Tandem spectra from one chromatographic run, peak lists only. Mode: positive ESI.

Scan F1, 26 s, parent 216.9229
strong (>30%): 80.9480 157.0110
medium (5-30%): 90.9767
weak (<5%): 61.0111 139.0002 156.9754 158.0295 174.9855

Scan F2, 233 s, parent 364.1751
strong (>30%): 229.0496
medium (5-30%): 283.0963 301.1068

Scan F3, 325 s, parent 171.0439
strong (>30%): 171.0441
medium (5-30%): 72.0448 88.9526 89.0710 97.0074 115.9816 139.9027 151.1297 157.8797

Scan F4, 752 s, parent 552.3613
strong (>30%): 298.1363 354.1624 552.3617
medium (5-30%): 55.8911 69.9397 75.0983 226.0641 336.1534

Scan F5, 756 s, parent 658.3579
strong (>30%): 326.1024 340.1179
medium (5-30%): 229.0861 270.0771 308.0920 340.0791 344.1130 358.1292
weak (<5%): 94.9987 108.0770 262.9963 441.8697 467.7458 522.2356 523.7381 621.9067 626.0318

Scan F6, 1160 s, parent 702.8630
strong (>30%): 158.9642 226.9517
medium (5-30%): 90.9766 362.9281 627.6879 643.6714
weak (<5%): 50.9613 574.8339 589.4445 630.6757

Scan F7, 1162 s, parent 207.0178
strong (>30%): 115.9641 133.9747
medium (5-30%): 116.9719 156.9907 165.9912 184.0016
weak (<5%): 84.9597 165.1136

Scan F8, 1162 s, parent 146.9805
strong (>30%): 123.9644 124.0149
medium (5-30%): 64.9277 142.0255
weak (<5%): 97.0077 105.9537 122.0192 146.9803

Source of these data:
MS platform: Q Exactive
Preparation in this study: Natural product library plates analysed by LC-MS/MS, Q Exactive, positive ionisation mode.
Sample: method: Q Exactive, positive mode; material: natural product library plate
Dataset: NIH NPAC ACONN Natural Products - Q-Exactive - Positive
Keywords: Natural Products
